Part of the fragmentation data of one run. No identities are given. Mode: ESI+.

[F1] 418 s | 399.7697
{86.097, 3},
{125.001, 2},
{135.082, 2},
{163.015, 7},
{184.073, 3},
{283.263, 100},
{284.266, 16},
{297.276, 2},
{313.206, 3},
{321.207, 3},
{331.214, 8},
{339.222, 17},
{340.222, 3},
{357.230, 7}

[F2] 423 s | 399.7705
{86.098, 18},
{132.102, 13},
{163.014, 16},
{184.071, 14},
{283.263, 100},
{284.263, 11},
{297.281, 15},
{321.212, 14},
{331.218, 21},
{332.217, 8},
{339.221, 60},
{340.222, 16},
{357.234, 23},
{358.231, 6}

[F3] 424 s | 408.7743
{86.099, 11},
{124.999, 9},
{163.017, 16},
{184.072, 15},
{216.979, 10},
{258.042, 5},
{264.272, 8},
{295.192, 13},
{313.206, 35},
{314.212, 8},
{331.215, 100},
{332.220, 20},
{337.201, 8},
{339.218, 6}

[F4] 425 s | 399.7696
{86.100, 12},
{124.999, 10},
{132.100, 7},
{163.015, 14},
{184.074, 10},
{283.262, 100},
{284.266, 9},
{313.201, 12},
{321.211, 11},
{331.216, 36},
{339.220, 80},
{340.225, 13},
{357.230, 38},
{358.235, 8}

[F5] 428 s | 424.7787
{86.097, 6},
{125.001, 10},
{163.016, 11},
{180.956, 6},
{184.076, 10},
{198.965, 6},
{258.036, 6},
{309.279, 100},
{331.216, 10},
{339.216, 6},
{343.195, 42},
{344.194, 14},
{361.204, 32},
{371.223, 10}

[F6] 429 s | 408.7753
{86.098, 17},
{125.001, 13},
{163.015, 29},
{184.071, 24},
{295.197, 12},
{309.277, 9},
{311.295, 7},
{313.204, 36},
{331.215, 100},
{332.218, 17},
{336.324, 21},
{337.204, 10},
{349.232, 7},
{362.263, 7}

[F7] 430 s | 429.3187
{69.073, 1},
{86.098, 1},
{99.043, 1},
{125.000, 1},
{163.014, 2},
{184.075, 1},
{309.280, 20},
{310.281, 5},
{311.285, 1},
{331.217, 3},
{387.222, 1},
{429.318, 100}

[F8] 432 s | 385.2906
{86.096, 2},
{109.104, 2},
{163.015, 2},
{184.072, 2},
{283.262, 100},
{284.265, 21},
{285.266, 2},
{297.275, 4},
{313.203, 9},
{331.214, 19},
{332.216, 4},
{349.227, 2},
{369.206, 2},
{385.293, 33}

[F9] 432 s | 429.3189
{163.015, 6},
{184.070, 8},
{258.042, 4},
{309.280, 59},
{310.279, 9},
{313.204, 8},
{331.214, 24},
{349.228, 5},
{429.317, 100}

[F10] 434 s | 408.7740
{86.098, 15},
{125.001, 9},
{163.017, 18},
{184.073, 23},
{198.967, 8},
{295.194, 11},
{309.281, 10},
{313.204, 47},
{314.207, 8},
{331.215, 100},
{332.220, 19},
{336.323, 9},
{337.205, 16},
{349.224, 12}

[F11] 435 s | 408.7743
{86.098, 13},
{104.107, 11},
{124.998, 12},
{163.015, 21},
{184.072, 18},
{264.269, 8},
{295.196, 9},
{309.274, 11},
{313.201, 42},
{314.207, 8},
{331.215, 100},
{332.217, 12},
{337.204, 16},
{349.228, 9}

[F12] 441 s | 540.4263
{102.094, 6},
{104.108, 22},
{123.117, 16},
{125.000, 7},
{184.073, 100},
{185.076, 5},
{283.263, 21},
{284.267, 6},
{340.320, 78},
{341.324, 18},
{366.332, 6},
{520.383, 6},
{538.387, 19},
{540.427, 20}

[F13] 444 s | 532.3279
{102.093, 8},
{184.072, 7},
{246.978, 4},
{311.294, 100},
{312.297, 20},
{331.213, 6},
{408.341, 7},
{478.327, 6},
{532.326, 33}

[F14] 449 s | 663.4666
{86.097, 2},
{184.073, 24},
{185.074, 2},
{204.031, 4},
{311.292, 10},
{341.303, 4},
{368.350, 4},
{477.364, 6},
{478.324, 2},
{504.271, 2},
{504.350, 3},
{532.328, 4},
{663.467, 100}

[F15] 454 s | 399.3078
{125.000, 2},
{163.016, 3},
{184.072, 2},
{217.105, 2},
{283.261, 2},
{297.278, 2},
{311.296, 2},
{313.208, 3},
{321.208, 2},
{331.216, 5},
{339.219, 12},
{340.223, 2},
{357.232, 6},
{399.307, 100}

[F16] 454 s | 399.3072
{86.097, 3},
{163.015, 3},
{184.073, 2},
{283.263, 3},
{297.278, 3},
{311.294, 11},
{312.297, 3},
{313.207, 2},
{321.210, 2},
{331.212, 7},
{339.219, 14},
{340.225, 2},
{357.231, 6},
{399.307, 100}

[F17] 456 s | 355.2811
{184.076, 11},
{285.173, 5},
{297.281, 8},
{355.281, 100}

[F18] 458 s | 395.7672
{86.099, 3},
{125.000, 4},
{145.103, 4},
{159.115, 3},
{163.017, 5},
{184.069, 4},
{195.122, 4},
{231.077, 3},
{297.276, 4},
{311.293, 100},
{321.207, 3},
{331.213, 4},
{339.218, 11},
{357.235, 5}

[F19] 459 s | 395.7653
{86.097, 5},
{163.015, 8},
{181.024, 3},
{184.073, 5},
{297.281, 5},
{311.295, 100},
{313.200, 3},
{331.209, 7},
{339.217, 13},
{340.226, 4},
{357.227, 6}

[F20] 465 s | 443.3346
{83.087, 1},
{184.073, 3},
{311.289, 2},
{325.250, 2},
{325.309, 100},
{326.314, 18},
{327.312, 2},
{440.513, 2},
{443.334, 40}

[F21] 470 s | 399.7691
{86.098, 8},
{124.998, 13},
{163.013, 13},
{184.071, 15},
{283.263, 11},
{311.293, 100},
{312.298, 26},
{313.204, 10},
{331.214, 27},
{339.219, 67},
{340.223, 18},
{357.231, 34},
{358.230, 8},
{398.244, 16}

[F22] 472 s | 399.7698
{86.098, 10},
{125.000, 16},
{163.015, 14},
{184.071, 11},
{283.262, 12},
{311.295, 69},
{312.301, 9},
{313.205, 8},
{321.211, 13},
{331.215, 39},
{339.220, 100},
{340.222, 12},
{357.230, 40},
{358.231, 11}

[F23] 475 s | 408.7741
{86.098, 3},
{163.014, 2},
{184.073, 6},
{311.294, 100},
{312.299, 4},
{313.211, 3},
{331.215, 11},
{349.220, 2}

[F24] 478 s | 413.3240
{311.294, 100},
{312.297, 21},
{313.300, 5},
{413.322, 76}

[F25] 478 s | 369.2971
{311.225, 1},
{311.294, 100},
{312.297, 19},
{313.305, 1},
{369.297, 49}

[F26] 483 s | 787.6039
{86.098, 3},
{146.981, 15},
{184.073, 100},
{185.076, 6},
{578.523, 3},
{579.527, 3},
{600.507, 4},
{601.510, 5},
{603.535, 7},
{724.496, 4},
{725.501, 6},
{783.571, 4},
{784.575, 12},
{785.578, 3}

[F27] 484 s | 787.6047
{146.981, 14},
{184.073, 100},
{185.076, 6},
{578.522, 3},
{579.527, 3},
{600.504, 4},
{601.508, 5},
{603.536, 6},
{724.495, 3},
{725.500, 6},
{783.573, 4},
{784.576, 12},
{785.580, 3},
{787.604, 3}

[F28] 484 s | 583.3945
{184.075, 4},
{558.016, 2},
{583.394, 100}

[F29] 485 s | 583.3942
{133.083, 3},
{184.073, 4},
{311.291, 2},
{558.015, 8},
{583.393, 100}

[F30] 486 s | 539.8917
{86.099, 5},
{313.204, 5},
{321.208, 4},
{331.213, 8},
{339.220, 29},
{339.325, 100},
{340.225, 5},
{340.327, 20},
{357.231, 17},
{478.330, 29},
{479.337, 7},
{497.280, 4},
{504.343, 8},
{538.375, 9}

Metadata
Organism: Mus musculus
MS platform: impact
Preparation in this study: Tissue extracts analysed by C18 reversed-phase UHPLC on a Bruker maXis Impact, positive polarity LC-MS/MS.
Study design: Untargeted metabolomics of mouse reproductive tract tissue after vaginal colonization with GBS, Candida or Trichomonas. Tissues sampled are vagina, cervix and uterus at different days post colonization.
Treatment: Candida colonization
Method: C18 RP-UHPLC positive maXis Impact
Material: uterus
